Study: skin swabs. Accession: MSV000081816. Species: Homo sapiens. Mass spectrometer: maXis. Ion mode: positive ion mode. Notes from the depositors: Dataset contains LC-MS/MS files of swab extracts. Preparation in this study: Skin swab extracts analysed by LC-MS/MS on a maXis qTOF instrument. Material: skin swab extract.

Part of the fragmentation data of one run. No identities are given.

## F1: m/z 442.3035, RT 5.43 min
113.9654 | 500
153.1307 | 312
193.9158 | 316
207.0746 | 416
209.1511 | 272
211.9281 | 284
226.2207 | 288
227.9396 | 380
228.9408 | 272
239.1095 | 268
267.2116 | 404
300.7047 | 360
305.1265 | 348
309.2076 | 288
322.7321 | 332
323.2393 | 332
339.0839 | 264
341.1223 | 264
344.7321 | 260
366.2517 | 272
374.2819 | 292
380.1136 | 999
391.2560 | 268
398.1335 | 304
403.1316 | 308
423.3542 | 396
431.2960 | 300
440.3320 | 268

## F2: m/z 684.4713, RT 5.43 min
87.0418 | 170
89.0592 | 307
110.0359 | 175
117.0899 | 334
133.0878 | 742
149.0237 | 233
175.0971 | 240
177.1143 | 437
178.1149 | 163
193.0533 | 214
218.0967 | 165
221.1404 | 218
226.2162 | 999
245.1408 | 168
256.2724 | 154
263.7980 | 165
307.2385 | 154
314.2682 | 170
317.2101 | 163
351.8016 | 159
381.2293 | 154
402.3223 | 242
420.0999 | 165
446.3528 | 338
490.3697 | 274
539.8394 | 182
554.7953 | 165
681.4725 | 168

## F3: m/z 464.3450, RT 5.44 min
121.1024 | 65
129.0982 | 62
133.0992 | 64
213.1172 | 47
215.1680 | 68
217.0806 | 42
219.1136 | 53
226.2165 | 999
227.0249 | 47
242.1063 | 57
243.1661 | 66
252.2240 | 42
274.1248 | 52
277.2057 | 40
280.2382 | 69
281.0315 | 64
283.1887 | 30
299.0651 | 33
349.2277 | 48
391.2166 | 63
395.1347 | 63
396.1569 | 51
414.1570 | 34
415.1519 | 33
417.3109 | 62
425.2288 | 53
445.2872 | 35
462.3274 | 26

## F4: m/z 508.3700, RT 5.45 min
95.0473 | 164
103.0731 | 122
141.0903 | 147
145.1109 | 145
157.0931 | 175
175.1747 | 119
178.1723 | 185
199.1357 | 145
217.1965 | 122
226.2190 | 999
227.2121 | 198
231.1489 | 205
233.1852 | 161
235.0073 | 205
243.1660 | 149
251.1948 | 199
273.7113 | 234
277.1657 | 129
294.2123 | 157
312.2615 | 136
351.1810 | 227
380.3022 | 124
434.6988 | 145
464.3441 | 178
464.3731 | 147
487.3308 | 126
488.1188 | 126
493.2967 | 152

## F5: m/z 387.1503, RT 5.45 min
99.0553 | 285
136.9191 | 492
154.9418 | 261
171.0446 | 191
172.9431 | 367
187.1142 | 210
187.1498 | 210
192.8834 | 340
195.1145 | 188
236.9938 | 249
237.1559 | 188
254.2134 | 222
254.2569 | 203
257.2328 | 225
258.1892 | 206
267.2325 | 222
270.2438 | 273
305.1003 | 307
313.2569 | 216
341.1274 | 999
341.1667 | 361
342.1306 | 622
344.2293 | 310
346.1391 | 595
348.1369 | 243
349.2017 | 231
364.1460 | 304
365.1134 | 197

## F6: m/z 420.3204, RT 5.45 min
109.1030 | 277
154.9956 | 328
172.1268 | 285
172.9745 | 277
205.1555 | 234
226.2182 | 999
227.2290 | 285
229.1535 | 316
234.9452 | 172
238.1631 | 269
252.9338 | 219
271.1036 | 355
312.1948 | 230
316.8000 | 363
337.1103 | 203
341.2157 | 363
342.2072 | 230
373.2755 | 351
376.2309 | 183
376.2987 | 183
378.1371 | 336
380.1799 | 180
385.2318 | 86
387.2719 | 226
394.1900 | 51
414.1482 | 258

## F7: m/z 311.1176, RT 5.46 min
142.9401 | 999
147.0792 | 260
181.1582 | 690
199.1118 | 668
215.1824 | 457
233.1496 | 359
251.1735 | 394
269.2841 | 513
293.2100 | 914
295.1676 | 457
295.2272 | 401
296.2606 | 373

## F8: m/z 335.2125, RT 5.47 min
95.0847 | 263
109.1063 | 344
119.0964 | 293
123.1147 | 266
161.0922 | 227
161.1730 | 362
175.0405 | 296
175.1601 | 227
179.1103 | 281
201.1255 | 566
239.1847 | 494
243.1401 | 266
245.1524 | 230
245.2313 | 269
246.1679 | 311
247.1715 | 230
255.2174 | 401
263.1259 | 275
269.1920 | 464
271.2011 | 697
273.2230 | 613
277.1628 | 269
302.2238 | 239
317.2094 | 999
318.2106 | 335
330.1706 | 275
333.2000 | 242
333.2973 | 455

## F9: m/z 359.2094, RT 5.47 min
109.1028 | 415
133.1059 | 415
161.1292 | 450
212.1308 | 262
223.1469 | 322
235.2066 | 495
253.1927 | 351
255.2111 | 89
270.2386 | 213
301.2184 | 999
323.2073 | 148
337.8646 | 282
341.2083 | 930
341.2426 | 316
357.1823 | 371
357.2630 | 267
357.3002 | 223

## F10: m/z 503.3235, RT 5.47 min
98.9754 | 74
153.0898 | 62
161.1225 | 88
179.1201 | 70
181.1317 | 62
185.1367 | 61
187.1486 | 218
189.1599 | 76
201.1667 | 173
203.1775 | 138
235.1682 | 85
241.1719 | 78
251.1652 | 78
281.1064 | 100
334.7234 | 73
359.2088 | 67
379.2938 | 62
381.2592 | 73
389.1210 | 79
393.3362 | 165
404.3180 | 62
411.3232 | 423
412.3295 | 122
421.3063 | 75
439.3189 | 175
457.3301 | 999
458.3359 | 121
485.3253 | 144

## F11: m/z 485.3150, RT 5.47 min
99.0181 | 180
101.0574 | 170
111.1100 | 218
133.0880 | 481
135.1134 | 246
147.0996 | 195
165.0952 | 221
176.1177 | 170
177.1291 | 378
187.1455 | 329
189.1645 | 187
198.7793 | 227
223.1757 | 318
233.1630 | 216
235.1653 | 460
247.1659 | 204
271.1847 | 197
299.2034 | 235
378.3351 | 178
393.3143 | 407
397.3310 | 178
411.3227 | 999
413.3358 | 176
439.3228 | 815
458.3314 | 329
467.3279 | 187
469.3012 | 176
485.3212 | 201

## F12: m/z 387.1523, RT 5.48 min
93.0688 | 296
100.1058 | 327
123.0517 | 385
136.9227 | 999
185.0473 | 318
249.1590 | 331
254.2476 | 248
256.2013 | 327
263.1231 | 234
268.2454 | 504
298.2480 | 283
305.1043 | 230
318.1441 | 411
323.1164 | 760
323.1558 | 380
335.1743 | 239
341.1276 | 955
342.1388 | 500
344.8764 | 248
346.1283 | 292
350.2369 | 230
352.1973 | 371
364.1172 | 491
364.1526 | 340
365.1473 | 438
369.2687 | 327
371.2267 | 362
382.1582 | 261

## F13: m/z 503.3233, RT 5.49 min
103.0742 | 60
118.0894 | 58
121.1000 | 48
149.1337 | 75
161.1309 | 59
167.1049 | 49
173.1354 | 54
175.1477 | 69
187.1489 | 270
188.1535 | 100
189.1625 | 154
201.1603 | 124
203.1770 | 52
205.1572 | 55
209.1568 | 60
235.1612 | 49
237.1883 | 57
393.3102 | 179
394.3180 | 116
411.3258 | 538
412.3275 | 135
421.3148 | 66
439.3192 | 254
457.3329 | 999
458.3408 | 264
459.3498 | 86
485.3275 | 77
486.3328 | 64

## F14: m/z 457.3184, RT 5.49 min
95.0821 | 151
109.0964 | 112
145.1080 | 124
164.1472 | 157
167.1090 | 177
171.1212 | 128
175.1524 | 173
177.1592 | 112
179.1042 | 158
187.1489 | 691
189.1646 | 197
191.1775 | 124
201.1618 | 332
229.1936 | 211
241.1961 | 170
247.1809 | 157
319.2493 | 113
369.1182 | 114
391.1407 | 132
393.3138 | 211
395.2943 | 107
411.3246 | 999
412.0084 | 151
412.3486 | 113
415.2124 | 138
422.3195 | 108
439.3167 | 172
439.3959 | 122

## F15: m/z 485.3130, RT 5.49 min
159.1206 | 150
177.1638 | 168
181.0729 | 141
187.1506 | 520
189.1617 | 225
201.1647 | 418
203.1777 | 144
219.1737 | 183
228.1178 | 256
235.1745 | 150
237.1857 | 150
247.1657 | 180
273.1927 | 188
287.2126 | 147
342.2497 | 166
375.2985 | 159
393.3157 | 884
394.3199 | 170
401.1785 | 145
411.3210 | 999
412.3324 | 354
413.3459 | 165
423.3374 | 173
439.3243 | 407
441.3378 | 375
457.3280 | 566
467.3077 | 173
483.3363 | 176

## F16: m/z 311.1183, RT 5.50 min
98.9842 | 78
111.1180 | 344
125.0937 | 303
142.9440 | 413
143.0098 | 65
160.9923 | 334
189.1242 | 85
223.9935 | 290
231.1088 | 337
235.0922 | 283
239.1434 | 252
245.1912 | 416
246.2016 | 208
249.1128 | 75
257.1854 | 259
263.0811 | 181
267.1762 | 252
270.0786 | 167
278.2105 | 184
282.1508 | 266
286.3008 | 37
293.2101 | 999
293.2491 | 222
294.2296 | 419
295.1848 | 310

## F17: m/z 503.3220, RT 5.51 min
99.0422 | 271
117.0893 | 262
139.1144 | 335
173.1327 | 236
189.1627 | 447
204.1001 | 354
205.1559 | 428
208.0973 | 306
212.1537 | 377
213.1127 | 415
235.7921 | 402
246.1559 | 233
248.1709 | 463
266.1798 | 290
323.1891 | 268
371.2592 | 227
407.2882 | 236
411.3335 | 523
429.2275 | 220
445.3010 | 233
457.3267 | 999
458.3439 | 463
479.2668 | 220
500.2682 | 227
500.9659 | 313
501.2818 | 259
501.3171 | 383
503.3221 | 319

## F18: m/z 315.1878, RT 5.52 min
95.0842 | 332
105.0749 | 490
107.0795 | 291
171.1182 | 303
172.0785 | 255
183.1750 | 328
185.1243 | 255
197.1349 | 279
199.1500 | 332
207.0307 | 340
211.9517 | 222
213.1620 | 315
215.1419 | 999
219.0298 | 344
233.1275 | 493
243.1327 | 380
251.1793 | 267
252.1169 | 372
253.1920 | 716
269.1876 | 591
270.0700 | 235
271.2059 | 429
281.1787 | 222
295.2224 | 235
297.2860 | 404
298.2224 | 218
299.1882 | 962
313.2389 | 356

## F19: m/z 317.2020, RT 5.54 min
81.0658 | 103
131.0917 | 94
147.0777 | 114
147.1186 | 109
149.0950 | 160
161.1314 | 237
175.1110 | 162
193.1218 | 98
195.1164 | 98
197.1339 | 209
211.1429 | 155
212.1532 | 104
215.1440 | 537
243.1383 | 167
243.1765 | 100
243.2133 | 108
245.2258 | 133
253.2059 | 364
254.1978 | 132
257.1577 | 126
261.1512 | 355
262.1481 | 113
266.1265 | 94
271.2066 | 999
272.2058 | 152
273.2356 | 100
299.2010 | 416
300.2000 | 199

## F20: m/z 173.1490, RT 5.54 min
103.0752 | 118
131.9275 | 101
132.0034 | 62
135.1158 | 172
149.9841 | 81
150.0139 | 128
155.1082 | 93
173.1513 | 999

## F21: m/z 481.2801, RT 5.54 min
89.0563 | 482
133.1021 | 618
147.0640 | 654
155.1068 | 604
157.0892 | 474
157.1106 | 496
167.1046 | 704
175.0197 | 661
177.1092 | 999
189.0401 | 467
189.1529 | 489
197.1076 | 726
220.0724 | 460
238.1232 | 510
251.1400 | 482
254.2493 | 510
279.1758 | 604
293.1934 | 474
306.2831 | 956
307.2834 | 726
331.2252 | 525
385.0902 | 611
428.2114 | 482
437.2414 | 553
437.2899 | 517
445.2942 | 467
479.2556 | 496
479.3029 | 496

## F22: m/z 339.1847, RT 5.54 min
131.0830 | 86
193.1216 | 79
193.1596 | 123
212.1012 | 96
255.2065 | 108
257.1902 | 74
277.1276 | 96
280.2251 | 238
281.2240 | 88
291.2307 | 111
293.2357 | 130
299.0443 | 73
299.1707 | 85
301.2209 | 124
303.2276 | 76
317.1746 | 171
319.2288 | 218
319.2945 | 102
321.1500 | 130
321.1829 | 999
321.2422 | 91
321.2920 | 105
322.1566 | 89
322.1797 | 133
322.2015 | 93
323.2171 | 110
323.2659 | 101
337.2319 | 114

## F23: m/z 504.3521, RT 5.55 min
103.0744 | 999
149.1306 | 359
159.1228 | 242
187.1160 | 249
188.0991 | 341
206.1336 | 274
213.1633 | 302
237.0788 | 341
247.1352 | 288
275.1530 | 242
283.1790 | 334
319.2274 | 331
347.2217 | 252
373.2732 | 252
393.2807 | 267
395.2883 | 260
400.8631 | 284
409.2263 | 263
414.1399 | 338
423.4782 | 235
432.1859 | 284
457.2257 | 235
469.2821 | 249
470.2887 | 277
479.2492 | 277
501.2733 | 277
501.3517 | 384
502.8160 | 260

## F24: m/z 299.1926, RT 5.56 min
115.0746 | 23
133.1023 | 42
155.0845 | 94
159.1170 | 73
171.1163 | 29
173.1303 | 34
183.1128 | 29
197.1304 | 66
211.1479 | 212
239.1410 | 25
253.1942 | 999
254.1986 | 143
281.1904 | 74

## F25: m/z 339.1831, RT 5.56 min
82.9433 | 41
91.0559 | 46
105.0593 | 37
107.0823 | 34
111.0798 | 49
133.0855 | 37
179.1084 | 40
185.0286 | 32
195.1341 | 54
213.0782 | 31
243.1148 | 37
276.2437 | 38
281.1655 | 55
299.1608 | 93
299.2036 | 55
301.2271 | 45
303.1700 | 40
303.2324 | 74
317.1767 | 147
319.0172 | 31
319.1106 | 33
320.2349 | 31
321.1823 | 999
321.2544 | 47
322.1499 | 36
322.1819 | 145
337.2312 | 75
337.2628 | 32

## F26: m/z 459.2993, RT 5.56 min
109.1044 | 111
111.0415 | 101
133.0825 | 103
180.1097 | 91
187.1491 | 410
201.1662 | 144
213.1666 | 125
225.1580 | 119
231.1717 | 97
255.1461 | 121
267.1770 | 111
276.2301 | 101
338.1063 | 119
377.2793 | 101
393.2945 | 103
395.2962 | 228
396.3083 | 196
398.2710 | 121
413.3014 | 119
414.1620 | 146
423.2930 | 94
441.3005 | 999
442.2978 | 229
443.2362 | 149
443.2814 | 95
456.3660 | 103
457.2780 | 233
457.3135 | 144

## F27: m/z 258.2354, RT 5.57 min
118.0870 | 722
199.0626 | 451
203.1915 | 464
217.1388 | 509
240.2353 | 999

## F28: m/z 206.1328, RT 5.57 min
102.0541 | 625
113.0599 | 856
170.1164 | 404
188.1311 | 999
189.1631 | 535

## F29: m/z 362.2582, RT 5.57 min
156.0935 | 345
159.1218 | 252
163.0670 | 261
171.1129 | 287
179.1410 | 292
191.1447 | 398
193.1184 | 252
203.1104 | 292
204.0809 | 301
211.1366 | 248
217.1182 | 455
253.1946 | 654
254.2044 | 301
257.2298 | 424
277.2358 | 248
299.2030 | 707
300.2028 | 636
301.2071 | 385
303.1724 | 345
303.2336 | 999
321.1385 | 248
321.2368 | 380
321.2603 | 385
323.1565 | 411
327.1586 | 248
345.1685 | 336
355.1416 | 261
360.2566 | 575

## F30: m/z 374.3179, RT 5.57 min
95.0912 | 240
151.0967 | 394
217.0462 | 451
221.0271 | 202
230.1384 | 96
230.2058 | 168
255.2313 | 999
281.1549 | 581
282.1992 | 149
297.2220 | 360
299.2048 | 67
309.2167 | 192
313.1790 | 317
317.2170 | 303
322.2146 | 303
332.1836 | 360
335.2489 | 355
336.2639 | 341
355.2725 | 509
372.2247 | 451
372.2620 | 149

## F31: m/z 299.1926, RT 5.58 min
95.0873 | 46
104.0690 | 35
105.0721 | 31
109.1036 | 41
123.0836 | 33
153.0668 | 33
155.0885 | 78
156.0862 | 38
165.1329 | 40
171.1117 | 40
173.1333 | 85
183.1201 | 50
185.0260 | 81
185.1372 | 50
194.9642 | 38
197.1313 | 108
210.1378 | 65
211.1455 | 450
239.1414 | 71
241.1577 | 34
245.1579 | 45
251.1784 | 45
253.1948 | 999
254.1954 | 116
255.2114 | 117
263.1789 | 48
281.1894 | 40
297.2695 | 31

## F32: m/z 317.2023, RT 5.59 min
109.0991 | 274
135.1139 | 265
158.1117 | 328
165.0548 | 243
165.1256 | 375
189.1256 | 302
191.1405 | 394
196.1248 | 230
199.1504 | 249
203.1433 | 507
216.1838 | 261
223.0635 | 277
231.1328 | 482
233.1493 | 243
243.2146 | 331
245.1571 | 388
253.1928 | 829
256.1785 | 410
267.1868 | 284
271.2104 | 999
273.2155 | 400
289.2050 | 309
294.0128 | 293
295.6786 | 394
296.1727 | 265
299.0591 | 265
299.2018 | 955
300.2056 | 347

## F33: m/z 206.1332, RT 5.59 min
95.0463 | 125
149.1483 | 393
170.1188 | 734
179.0244 | 291
188.1308 | 999
189.1450 | 223

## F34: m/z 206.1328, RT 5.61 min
76.0738 | 999
102.0529 | 618
147.0770 | 592
170.1147 | 875

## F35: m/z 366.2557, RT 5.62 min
89.0579 | 136
97.0649 | 136
132.0921 | 139
172.1228 | 180
229.2204 | 131
237.1846 | 154
256.2048 | 64
268.2003 | 131
270.9841 | 92
276.1877 | 118
302.1782 | 157
304.2271 | 159
314.2754 | 198
320.2538 | 129
320.8765 | 88
321.1466 | 101
322.2327 | 109
323.1674 | 118
323.2726 | 141
324.2966 | 67
325.1750 | 85
342.2683 | 196
348.2484 | 537
349.2667 | 215
358.2992 | 145
360.1931 | 117
364.7344 | 125
366.2590 | 999

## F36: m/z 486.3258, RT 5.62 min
89.0603 | 672
121.1019 | 515
123.1139 | 642
133.0844 | 866
134.0847 | 448
147.1012 | 684
171.1116 | 448
212.1604 | 503
215.1995 | 569
217.1626 | 545
228.1242 | 466
247.1598 | 999
257.2367 | 442
261.1240 | 448
269.1897 | 624
279.1694 | 454
294.2262 | 436
318.1988 | 442
321.1080 | 557
366.2612 | 496
401.2170 | 557
442.1719 | 618
460.7713 | 484
467.3497 | 775
469.2317 | 442
469.3358 | 442
471.2849 | 478
484.3842 | 830

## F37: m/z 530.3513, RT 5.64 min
134.0901 | 412
141.1678 | 543
161.1155 | 666
166.1062 | 536
177.1129 | 594
220.1536 | 463
228.1206 | 702
231.2276 | 463
253.1904 | 550
285.1884 | 637
299.1767 | 912
301.0821 | 449
302.3090 | 405
303.1553 | 724
308.1434 | 825
308.8330 | 441
319.2186 | 514
326.1788 | 449
412.2489 | 463
436.2574 | 695
452.8025 | 405
457.3205 | 564
493.2840 | 528
513.3362 | 615
522.3428 | 717
527.3083 | 608
527.3848 | 500
528.4078 | 999

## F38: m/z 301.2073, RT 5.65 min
97.0753 | 164
104.0725 | 161
123.1152 | 123
159.1158 | 104
169.1012 | 95
171.1169 | 297
174.1339 | 92
187.1499 | 105
193.1003 | 112
197.1251 | 162
199.0553 | 130
200.1557 | 102
213.1623 | 90
223.1550 | 116
227.1777 | 138
242.1454 | 147
245.1514 | 185
255.1664 | 90
255.2117 | 999
256.2067 | 173
257.2268 | 311
265.1982 | 90
277.0992 | 126
281.1969 | 131
283.0582 | 131
283.1677 | 137
285.2192 | 128
299.1971 | 143

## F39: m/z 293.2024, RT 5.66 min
161.0937 | 999
177.1249 | 999
191.1422 | 386
197.1340 | 104
207.1380 | 820
223.1298 | 566
229.1916 | 584
232.1249 | 754
248.2093 | 339
252.1296 | 396
275.2025 | 980
275.2525 | 660
276.0559 | 217
277.1876 | 698
291.2185 | 179

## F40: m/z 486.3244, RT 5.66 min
89.0578 | 440
95.0437 | 445
107.0887 | 369
119.0828 | 402
124.9945 | 500
147.1013 | 429
197.1322 | 462
207.1351 | 386
221.1494 | 391
227.1232 | 396
230.2006 | 445
248.1369 | 380
259.1856 | 364
268.1437 | 364
279.1630 | 375
291.1204 | 445
301.1911 | 375
319.1319 | 369
320.1985 | 391
351.1304 | 521
368.7493 | 423
399.1490 | 423
419.7367 | 467
423.1587 | 418
467.3550 | 999
468.3523 | 570
469.3545 | 608
484.3749 | 630

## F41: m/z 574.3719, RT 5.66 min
89.0602 | 381
121.1054 | 289
133.0851 | 351
155.1021 | 417
173.1218 | 271
177.1079 | 677
187.1545 | 373
229.1239 | 304
251.1280 | 344
258.2780 | 743
261.1462 | 359
261.1852 | 351
271.0986 | 355
319.2271 | 355
319.2806 | 359
333.2152 | 271
337.2203 | 260
346.6883 | 256
351.7431 | 326
357.2034 | 256
386.2546 | 278
405.1638 | 381
510.0166 | 282
519.2734 | 271
536.1010 | 362
537.2335 | 285
572.3291 | 593
572.4310 | 999

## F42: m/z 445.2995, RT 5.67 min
119.0864 | 877
138.0910 | 456
186.1112 | 517
189.1538 | 435
192.1398 | 537
197.9862 | 544
215.1412 | 483
230.1598 | 653
237.1064 | 496
245.1853 | 517
247.2016 | 551
255.2111 | 564
275.1983 | 462
326.2902 | 571
339.1396 | 490
356.1437 | 421
357.0641 | 694
364.0565 | 490
383.2570 | 496
387.1264 | 449
387.2560 | 598
394.2212 | 428
399.2467 | 727
401.3077 | 449
406.1663 | 537
407.1983 | 469
409.3291 | 999
443.3179 | 966

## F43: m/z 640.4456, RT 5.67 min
105.0709 | 372
110.0697 | 343
147.1149 | 284
169.1007 | 273
196.1096 | 277
213.1326 | 321
228.1239 | 303
240.2372 | 292
265.1641 | 346
294.1882 | 467
298.2654 | 405
314.2657 | 999
315.2742 | 759
323.2189 | 335
333.1347 | 346
334.2124 | 365
339.1365 | 299
369.1492 | 310
450.7796 | 419
500.2615 | 350
511.2399 | 317
534.0781 | 310
560.8790 | 292
582.3187 | 350
596.4344 | 368
624.3326 | 292
637.3464 | 357
637.3944 | 492

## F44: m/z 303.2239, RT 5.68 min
108.0873 | 270
109.1044 | 466
123.1165 | 273
129.0703 | 236
133.1013 | 389
135.1149 | 417
147.1168 | 297
150.1377 | 227
161.1470 | 297
173.1318 | 684
175.1445 | 395
177.0914 | 398
179.1058 | 447
187.1478 | 291
193.1240 | 825
199.1570 | 245
201.1637 | 503
205.1177 | 251
227.1781 | 273
229.1599 | 352
247.1666 | 310
255.2117 | 331
257.1813 | 251
257.2277 | 999
258.2307 | 352
259.2050 | 334
285.2239 | 420
301.2162 | 475

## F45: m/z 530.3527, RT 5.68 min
133.0836 | 583
143.0076 | 450
143.0697 | 485
143.1050 | 393
161.1412 | 999
177.1118 | 722
205.1368 | 347
213.1739 | 508
215.1232 | 387
215.1787 | 375
224.1301 | 404
231.0846 | 358
247.0324 | 375
252.1122 | 439
261.1747 | 347
276.2039 | 578
311.1974 | 491
315.1973 | 410
341.2043 | 398
350.2494 | 375
368.1628 | 630
393.2015 | 358
405.3175 | 422
487.2697 | 381
510.3598 | 416
525.3100 | 433
527.3036 | 739
528.3256 | 491

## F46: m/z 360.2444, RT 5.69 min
145.0641 | 185
187.1103 | 437
211.2005 | 120
212.2431 | 144
217.1920 | 154
227.0365 | 151
231.1118 | 269
252.2263 | 135
255.2517 | 250
256.2257 | 999
257.2396 | 180
269.1847 | 159
271.1333 | 195
273.2224 | 125
277.2133 | 187
297.2203 | 159
300.1672 | 125
301.2734 | 137
315.1918 | 776
315.2372 | 221
316.1944 | 320
318.3021 | 672
319.2251 | 118
319.3120 | 211
321.2371 | 146
331.8918 | 192
347.2205 | 283
358.2062 | 226

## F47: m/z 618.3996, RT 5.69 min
126.0709 | 285
134.0889 | 342
164.9589 | 305
177.1172 | 322
189.0517 | 375
193.0477 | 285
232.9888 | 312
278.0644 | 332
285.2022 | 299
302.3016 | 305
303.1599 | 378
303.1854 | 425
303.2212 | 869
304.2309 | 368
306.2064 | 315
315.1966 | 999
328.2486 | 279
333.1994 | 332
337.1786 | 415
399.2554 | 319
411.2102 | 262
411.9899 | 272
459.2722 | 302
460.7719 | 355
492.2599 | 299
535.2171 | 319
561.2868 | 275
616.4035 | 412

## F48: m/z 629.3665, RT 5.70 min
187.1114 | 171
269.1908 | 20
315.1951 | 999
316.1980 | 217
317.2060 | 29
319.2275 | 64

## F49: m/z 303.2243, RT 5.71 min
91.0565 | 502
95.0847 | 180
105.0671 | 211
109.1006 | 569
123.1149 | 999
135.1173 | 291
149.1309 | 334
151.1048 | 229
173.1298 | 530
175.1437 | 180
179.1041 | 303
184.1169 | 205
193.1244 | 817
194.1130 | 180
201.1627 | 369
202.1549 | 180
205.1225 | 172
212.2377 | 592
213.2277 | 342
219.1356 | 412
221.1492 | 168
229.1958 | 241
240.2309 | 172
247.1680 | 371
256.2130 | 272
257.2253 | 800
258.2255 | 342
287.2014 | 178

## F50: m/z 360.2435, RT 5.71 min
94.0897 | 373
141.0891 | 248
173.0713 | 583
212.2443 | 335
215.1598 | 448
227.1004 | 443
241.0020 | 383
255.2436 | 605
256.2273 | 999
271.2042 | 567
302.1446 | 281
315.1765 | 356
317.2124 | 313
317.3429 | 178
318.1615 | 497
319.3077 | 297
322.2281 | 259
325.1465 | 562
341.2738 | 400
343.2427 | 426
345.2478 | 362
358.1891 | 362
358.2683 | 783

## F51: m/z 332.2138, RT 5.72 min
92.0584 | 49
107.0460 | 48
139.0737 | 57
141.0896 | 38
159.0796 | 40
161.1320 | 75
183.0818 | 42
187.1117 | 317
199.1086 | 64
203.1750 | 29
213.1345 | 46
213.1674 | 44
227.1450 | 45
241.1885 | 44
257.1495 | 36
269.1819 | 82
271.2098 | 39
279.2280 | 66
280.2098 | 44
284.1920 | 36
293.1833 | 52
313.1758 | 44
315.1547 | 50
315.1952 | 999
316.1971 | 202
330.1583 | 49
330.2214 | 45
330.3169 | 44
